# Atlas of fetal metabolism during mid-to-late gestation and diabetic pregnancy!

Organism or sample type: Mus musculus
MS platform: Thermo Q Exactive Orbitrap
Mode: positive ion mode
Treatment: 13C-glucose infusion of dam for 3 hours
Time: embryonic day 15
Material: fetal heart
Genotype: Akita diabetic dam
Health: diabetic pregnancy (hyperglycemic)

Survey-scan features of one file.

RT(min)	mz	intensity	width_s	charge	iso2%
6.18	272.0800	8.2e4	29	-	-
6.18	219.1339	8.2e4	38	-	-
6.18	116.0476	4.8e4	29	-	-
6.18	81.0177	3.6e4	177	-	-
6.18	245.1068	2.8e4	32	-	-
6.23	162.0598	1.6e5	32	-	-
6.23	198.0893	1.6e5	19	-	-
6.23	161.0920	1.3e5	22	-	-
6.23	161.9478	1.2e5	16	-	-
6.23	397.3426	1.1e5	32	-	-
6.23	160.1047	1.1e5	22	-	-
6.23	155.0429	7.9e4	26	-	-
6.23	393.1689	7.0e4	26	-	-
6.23	244.1293	6.7e4	26	-	-
6.23	162.1468	6.3e4	26	-	-
6.23	209.0687	5.3e4	48	-	-
6.23	123.0444	4.3e4	16	-	-
6.23	160.0814	3.9e4	29	-	-
6.23	103.0392	2.5e4	19	-	-
6.29	203.1028	9.7e4	29	-	-
6.29	201.1235	6.3e4	22	-	-
6.29	146.9806	5.7e4	39	-	-
6.29	102.0918	5.0e4	36	-	-
6.29	332.1453	4.7e4	19	-	-
6.29	85.0281	4.4e4	22	-	-
6.29	144.1019	4.2e4	29	-	-
6.29	122.0968	3.9e4	23	-	-
6.29	123.0407	3.8e4	64	-	-
6.34	160.1097	1.5e5	29	-	-
6.34	160.1062	1.4e5	16	-	-
6.34	178.1074	5.0e4	22	-	-
6.34	157.0974	4.8e4	58	-	-
6.34	239.1490	2.5e4	36	-	-
6.39	188.0352	1.6e5	19	-	-
6.39	163.1380	1.1e5	26	-	-
6.39	213.0637	7.1e4	13	-	-
6.39	344.1340	6.7e4	26	-	-
6.39	203.1393	5.1e4	19	-	-
6.39	266.1236	4.7e4	36	-	-
6.39	243.1089	3.9e4	13	-	-
6.39	100.1122	3.0e4	19	-	-
6.45	364.1173	1.4e5	23	-	-
6.45	193.0949	1.2e5	71	-	-
6.45	357.2132	9.5e4	35	-	-
6.45	219.0267	8.5e4	16	-	-
6.45	414.1405	6.6e4	26	-	-
6.45	209.0731	5.9e4	16	-	-
6.45	154.0445	3.8e4	45	-	-
6.45	260.0740	2.5e4	13	-	-
6.50	276.1960	1.3e5	269	1	-
6.50	247.1290	6.3e4	16	-	-
6.50	596.2164	6.0e4	13	-	-
6.50	145.0497	4.0e4	45	-	-
6.50	386.0992	3.5e4	16	-	-
6.50	168.0493	3.3e4	13	-	-
6.50	719.2397	2.7e4	19	-	-
6.56	221.0187	1.0e5	20	-	-
6.56	181.0085	7.2e4	16	-	-
6.56	192.1233	4.6e4	23	-	-
6.56	432.1065	2.3e4	16	-	-
6.56	130.0502	1.6e4	32	-	-
6.61	139.0180	7.8e4	135	-	-
6.61	216.0632	5.7e4	19	-	-
6.61	350.1213	5.7e4	19	-	-
6.61	302.0999	4.6e4	16	-	-
6.61	279.1187	3.8e4	19	-	-
6.61	382.2007	3.5e4	48	-	-
6.61	173.0211	2.4e4	13	-	-
6.61	270.1198	2.3e4	23	-	-
6.61	251.0699	2.3e4	13	-	-
6.61	244.1910	2.1e4	16	-	-
6.61	327.0085	2.0e4	23	-	-
6.61	276.1443	1.9e4	13	-	-
6.61	234.1087	1.6e4	26	-	-
6.67	480.1280	6.3e4	19	-	-
6.67	291.0219	5.5e4	26	-	-
6.67	408.1438	4.4e4	29	-	-
6.67	342.2024	3.6e4	23	-	-
6.67	285.0138	3.0e4	13	-	-
6.67	254.0697	2.9e4	23	-	-
6.67	325.0352	2.8e4	19	-	-
6.67	158.0815	2.8e4	42	-	-
6.67	164.0669	2.5e4	39	-	-
6.67	347.0173	2.3e4	13	-	-
6.67	149.1286	1.9e4	16	-	-
6.67	104.0429	1.6e4	23	-	-
6.67	152.0935	1.5e4	26	-	-
6.67	150.0585	1.4e4	26	-	-
6.67	279.1013	1.4e4	16	-	-
6.67	156.1022	1.3e4	16	-	-
6.72	416.1569	4.4e4	23	-	-
6.72	286.1148	4.2e4	26	-	-
6.72	208.0786	3.8e4	16	-	-
6.72	413.0974	3.7e4	20	-	-
6.72	292.0357	3.2e4	16	-	-
6.72	228.0536	3.1e4	16	-	-
6.72	328.1062	2.9e4	16	-	-
6.72	391.1733	2.4e4	26	-	-
6.72	252.1444	2.4e4	29	-	-
6.72	169.0359	2.2e4	13	-	-
6.72	502.1099	2.2e4	23	-	-
6.72	275.1353	2.1e4	16	-	-
6.72	180.0446	1.9e4	26	-	-
6.72	207.1083	1.9e4	16	-	-
6.72	430.1258	1.4e4	19	-	-
6.72	166.0865	1.4e4	26	-	-
6.72	210.0765	1.2e4	20	-	-
6.77	176.1284	1.0e5	26	-	-
6.77	221.0425	8.1e4	23	-	-
6.77	189.1068	7.6e4	16	-	-
6.77	286.1498	6.1e4	23	-	-
6.77	259.0928	6.0e4	23	-	-
6.77	309.0422	4.7e4	20	-	-
6.77	147.0654	4.2e4	16	-	-
6.77	304.0871	4.2e4	16	-	-
6.77	330.1298	4.0e4	16	-	-
6.77	212.0787	3.3e4	29	-	-
6.77	212.0500	3.1e4	19	-	-
6.77	241.1296	2.9e4	16	-	-
6.77	556.1171	2.3e4	20	-	-
6.77	206.1336	2.1e4	13	-	-
6.77	226.1087	2.1e4	26	-	-
6.77	220.1181	2.0e4	16	-	-
6.77	272.1342	1.9e4	16	-	-
6.77	186.1239	1.9e4	23	-	-
6.77	127.0393	1.9e4	20	-	-
6.77	136.0620	1.9e4	29	-	-
6.77	674.1358	1.8e4	13	-	-
6.77	215.1029	1.4e4	26	-	-
6.83	322.1069	1.6e5	19	1	-
6.83	158.1542	1.5e5	32	-	-
6.83	175.0604	1.5e5	16	-	-
6.83	157.0498	1.2e5	16	-	-
6.83	248.1132	1.2e5	22	1	-
6.83	165.0760	8.9e4	16	-	-
6.83	236.0732	8.3e4	42	-	-
6.83	242.1235	8.1e4	16	-	-
6.83	286.1399	7.3e4	29	-	-
6.83	264.1080	6.0e4	26	-	-
6.83	212.0755	5.4e4	19	-	-
6.83	349.1177	5.2e4	19	-	-
6.83	669.1809	5.0e4	22	1	-
6.83	193.0710	4.6e4	16	-	-
6.83	415.1426	4.6e4	19	-	-
6.83	718.0238	4.4e4	13	-	-
6.83	212.1375	4.2e4	23	-	-
6.83	245.1134	4.1e4	42	-	-
6.83	212.1119	3.5e4	42	-	-
6.83	337.0370	3.4e4	16	-	-
6.83	85.0292	3.3e4	19	-	-
6.83	129.0549	3.0e4	19	-	-
6.83	384.1499	2.8e4	16	-	-
6.83	301.1430	2.6e4	16	-	-
6.83	232.1204	2.4e4	16	-	-
6.83	190.0825	2.4e4	19	-	-
6.83	111.0446	2.2e4	19	-	-
6.83	192.0869	1.8e4	13	-	-
6.83	760.5841	1.2e4	23	-	-
6.88	223.0926	1.6e5	16	-	-
6.88	212.0848	1.5e5	42	-	-
6.88	212.1293	1.2e5	67	-	-
6.88	212.0132	9.2e4	16	-	-
6.88	256.1393	8.4e4	16	-	-
6.88	332.0746	6.5e4	16	-	-
6.88	302.1448	6.2e4	16	-	-
6.88	205.1186	6.1e4	16	-	-
6.88	493.2066	5.5e4	19	-	-
6.88	212.0543	5.0e4	23	-	-
6.88	228.1233	3.8e4	19	-	-
6.88	344.0895	3.7e4	23	-	-
6.88	406.1326	3.6e4	32	-	-
6.88	237.0768	3.5e4	22	-	-
6.88	345.1883	3.4e4	19	-	-
6.88	195.0881	3.2e4	32	-	-
6.88	423.1285	2.8e4	16	-	-
6.88	201.0162	2.8e4	16	-	-
6.88	351.1584	2.7e4	19	-	-
6.88	183.0438	2.6e4	22	-	-
6.88	187.1080	2.0e4	19	-	-
6.88	290.1541	1.9e4	16	-	-
6.88	222.0975	1.6e4	26	-	-
6.93	280.1096	1.4e5	19	-	-
6.93	245.0746	1.2e5	19	-	-
6.93	290.0639	1.2e5	16	-	-
6.93	212.0869	1.1e5	39	-	-
6.93	212.0622	1.1e5	122	-	-
6.93	120.0305	1.1e5	13	-	-
6.93	320.0744	1.0e5	19	-	-
6.93	277.1001	1.0e5	16	-	-
6.93	463.1959	9.6e4	19	1	-
6.93	162.0764	9.5e4	35	-	-
6.93	310.1207	8.9e4	16	-	-
6.93	443.1376	8.5e4	19	-	-
6.93	314.0847	8.3e4	16	-	-
6.93	515.1892	7.8e4	19	1	-
6.93	485.1783	7.8e4	16	-	-
6.93	401.2147	7.6e4	22	-	-
6.93	285.1285	7.4e4	19	-	-
6.93	244.0488	6.9e4	19	-	-
6.93	300.1293	6.1e4	16	-	-
